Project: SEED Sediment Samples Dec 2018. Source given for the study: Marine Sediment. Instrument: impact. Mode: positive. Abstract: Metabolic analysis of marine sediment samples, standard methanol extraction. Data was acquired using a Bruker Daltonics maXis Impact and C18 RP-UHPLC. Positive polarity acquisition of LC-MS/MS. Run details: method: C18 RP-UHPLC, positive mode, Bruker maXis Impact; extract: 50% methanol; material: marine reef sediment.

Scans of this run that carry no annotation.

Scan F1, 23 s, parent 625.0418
Ion m/z	INTENSITY
477.990	45
540.007	115
622.029	1000
623.032	176

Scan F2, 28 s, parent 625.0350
Ion m/z	INTENSITY
477.990	48
540.006	111
622.028	1000
623.031	169

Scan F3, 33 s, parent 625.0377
Ion m/z	INTENSITY
540.006	115
558.017	41
622.029	1000
623.032	173

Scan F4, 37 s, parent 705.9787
Ion m/z	INTENSITY
602.023	217
644.011	1000
645.016	172
685.995	54
705.978	178

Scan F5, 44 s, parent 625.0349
Ion m/z	INTENSITY
477.990	43
540.007	116
622.029	1000
623.032	183

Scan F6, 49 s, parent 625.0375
Ion m/z	INTENSITY
477.990	46
540.006	119
622.029	1000
623.031	176

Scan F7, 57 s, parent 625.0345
Ion m/z	INTENSITY
477.989	44
540.006	114
558.018	42
622.029	1000
623.032	177

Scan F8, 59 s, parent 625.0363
Ion m/z	INTENSITY
477.990	45
540.006	119
622.029	1000
623.032	179

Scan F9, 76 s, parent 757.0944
Ion m/z	INTENSITY
136.073	182
644.010	1000
645.011	117
646.008	44

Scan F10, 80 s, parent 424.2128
Ion m/z	INTENSITY
152.039	49
170.048	52
198.044	951
199.046	97
216.054	1000
217.057	61
234.065	272
265.122	64
283.133	109
301.145	61
311.127	415
312.131	76
329.138	114

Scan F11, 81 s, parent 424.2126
Ion m/z	INTENSITY
84.959	41
152.040	41
170.049	51
188.059	58
198.044	1000
199.047	104
216.055	968
217.057	100
234.065	299
265.123	131
283.136	95
301.145	86
311.128	469
312.132	62
329.138	152

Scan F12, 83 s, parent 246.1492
Ion m/z	INTENSITY
114.094	82
133.064	109
136.073	1000
142.070	212
151.075	534
152.039	128
160.081	318
170.049	202
188.060	110

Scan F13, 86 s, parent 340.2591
Ion m/z	INTENSITY
96.082	62
114.091	135
209.165	233
227.176	1000
228.180	164

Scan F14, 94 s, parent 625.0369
Ion m/z	INTENSITY
477.991	43
540.006	114
622.029	1000
623.032	180

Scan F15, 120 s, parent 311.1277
Ion m/z	INTENSITY
181.066	44
199.075	74
247.112	87
249.158	238
265.122	1000
266.125	134
267.123	40
283.134	591
284.136	116
293.112	52
301.145	490
302.149	65
311.129	43

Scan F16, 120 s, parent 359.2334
Ion m/z	INTENSITY
100.112	68
202.104	87
209.163	51
211.112	72
228.136	43
237.140	124
246.147	1000
249.157	596
250.160	73
265.122	344
283.133	350
284.138	46
301.146	218
311.126	185
312.135	62
329.144	93

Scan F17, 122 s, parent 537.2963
Ion m/z	INTENSITY
249.154	99
265.120	125
283.135	147
301.143	173
311.127	1000
312.131	189
329.139	573
330.145	91
491.288	121
492.291	69

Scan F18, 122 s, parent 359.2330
Ion m/z	INTENSITY
202.106	83
209.165	124
237.141	208
246.149	1000
249.158	543
265.124	342
283.135	260
301.143	212
311.129	120
329.141	71

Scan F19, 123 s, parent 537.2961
Ion m/z	INTENSITY
249.158	93
265.125	146
283.133	65
301.142	78
311.129	1000
312.132	160
329.138	438
330.139	96
491.294	145

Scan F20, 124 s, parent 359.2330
Ion m/z	INTENSITY
211.108	62
237.144	118
246.148	1000
247.149	72
249.157	680
265.123	307
266.124	82
283.134	277
284.135	56
301.140	158
311.127	161
329.139	49

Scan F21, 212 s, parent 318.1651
Ion m/z	INTENSITY
163.029	1000
233.070	1000
234.075	940
251.081	810
278.100	760
315.661	880

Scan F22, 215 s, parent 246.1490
Ion m/z	INTENSITY
148.006	63
166.018	106
174.107	114
183.106	49
192.111	116
193.099	46
201.130	55
210.133	111
214.123	78
215.134	91
219.132	261
224.142	95
228.137	600
229.142	61
237.144	1000
238.145	72
246.149	294

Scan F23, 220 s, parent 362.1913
Ion m/z	INTENSITY
89.060	238
133.087	116
321.664	88
359.682	233
362.191	1000

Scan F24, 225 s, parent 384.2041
Ion m/z	INTENSITY
89.059	90
133.083	61
139.049	73
177.112	150
384.203	1000

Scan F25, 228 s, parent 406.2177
Ion m/z	INTENSITY
89.060	123
111.042	27
133.086	30
233.072	31
347.162	27
403.713	48
406.218	1000

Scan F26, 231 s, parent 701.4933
Ion m/z	INTENSITY
644.015	13
701.494	1000

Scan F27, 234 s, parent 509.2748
Ion m/z	INTENSITY
393.205	43
449.241	35
484.744	31
506.284	34
506.765	70
509.275	1000

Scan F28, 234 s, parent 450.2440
Ion m/z	INTENSITY
89.062	63
133.086	39
177.116	44
447.164	40
447.232	35
450.245	1000

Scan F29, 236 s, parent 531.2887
Ion m/z	INTENSITY
103.077	74
481.261	41
528.280	82
528.780	112
529.270	39
531.287	1000

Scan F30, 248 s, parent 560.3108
Ion m/z	INTENSITY
557.305	54
560.309	1000

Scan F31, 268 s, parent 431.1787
Ion m/z	INTENSITY
124.937	138
185.115	41
287.063	128
288.068	12
425.159	6
431.178	1000

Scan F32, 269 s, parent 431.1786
Ion m/z	INTENSITY
124.937	182
185.115	49
287.063	159
288.066	14
431.178	1000

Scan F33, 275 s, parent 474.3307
Ion m/z	INTENSITY
80.948	35
124.935	46
230.991	33
459.251	38
474.331	1000

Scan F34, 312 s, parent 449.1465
Ion m/z	INTENSITY
151.021	55
163.015	77
337.023	1000
338.031	217
393.086	573
394.085	157

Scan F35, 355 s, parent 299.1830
Ion m/z	INTENSITY
88.075	204
106.087	310
258.277	130
284.298	566
299.182	1000

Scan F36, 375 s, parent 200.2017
Ion m/z	INTENSITY
88.077	146
97.102	41
102.093	233
116.106	104
130.126	72
200.201	1000

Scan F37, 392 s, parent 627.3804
Ion m/z	INTENSITY
128.950	60
477.998	56
542.010	232
560.022	60
624.034	1000
625.036	228
627.384	526

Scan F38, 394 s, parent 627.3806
Ion m/z	INTENSITY
90.976	54
226.951	115
542.008	87
624.033	1000
625.038	355
627.386	236

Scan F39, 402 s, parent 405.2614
Ion m/z	INTENSITY
283.266	378
284.271	55
405.261	1000

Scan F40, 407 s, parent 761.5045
Ion m/z	INTENSITY
140.068	30
226.954	26
352.923	15
761.502	1000

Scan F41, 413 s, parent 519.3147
Ion m/z	INTENSITY
227.199	130
453.269	32
516.311	30
519.314	1000

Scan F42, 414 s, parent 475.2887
Ion m/z	INTENSITY
133.083	19
158.964	17
227.200	173
228.201	16
472.281	18
473.339	33
475.288	1000

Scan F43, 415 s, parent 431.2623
Ion m/z	INTENSITY
158.964	60
196.087	43
226.952	37
227.200	325
228.204	70
309.281	75
429.321	156
431.260	1000

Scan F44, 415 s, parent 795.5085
Ion m/z	INTENSITY
795.508	1000

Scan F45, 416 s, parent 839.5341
Ion m/z	INTENSITY
226.954	7
227.202	8
663.429	6
707.458	46
708.455	13
839.533	1000

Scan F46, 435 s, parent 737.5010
Ion m/z	INTENSITY
158.962	33
200.951	84
216.918	90
737.499	1000

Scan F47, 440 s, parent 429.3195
Ion m/z	INTENSITY
158.964	48
311.294	1000
312.297	222
429.319	769

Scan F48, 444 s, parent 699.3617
Ion m/z	INTENSITY
226.950	50
697.469	20
699.360	1000

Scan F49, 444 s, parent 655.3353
Ion m/z	INTENSITY
90.978	10
655.333	1000

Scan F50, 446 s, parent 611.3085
Ion m/z	INTENSITY
200.952	68
216.923	10
226.948	15
609.339	18
611.308	1000

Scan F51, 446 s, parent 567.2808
Ion m/z	INTENSITY
158.963	23
226.949	12
284.313	8
567.281	1000

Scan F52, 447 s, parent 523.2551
Ion m/z	INTENSITY
216.923	11
523.255	1000

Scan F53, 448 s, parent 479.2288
Ion m/z	INTENSITY
479.230	1000

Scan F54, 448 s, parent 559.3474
Ion m/z	INTENSITY
158.964	46
216.924	37
559.346	1000

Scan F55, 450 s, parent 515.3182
Ion m/z	INTENSITY
90.981	29
515.320	1000

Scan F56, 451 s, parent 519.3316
Ion m/z	INTENSITY
128.954	33
516.323	69
517.368	38
519.333	1000

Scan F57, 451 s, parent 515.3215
Ion m/z	INTENSITY
185.115	503
256.268	549
515.317	1000

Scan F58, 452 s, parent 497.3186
Ion m/z	INTENSITY
90.976	28
158.965	32
226.951	34
497.319	1000

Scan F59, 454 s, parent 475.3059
Ion m/z	INTENSITY
89.063	21
128.953	22
200.952	29
475.306	1000

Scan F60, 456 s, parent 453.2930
Ion m/z	INTENSITY
453.295	1000

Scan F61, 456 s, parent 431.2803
Ion m/z	INTENSITY
90.977	78
158.965	68
311.296	103
312.298	48
431.281	1000

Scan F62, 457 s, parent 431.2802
Ion m/z	INTENSITY
90.974	64
158.965	117
311.295	120
429.317	59
431.279	1000

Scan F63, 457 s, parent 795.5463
Ion m/z	INTENSITY
795.544	1000
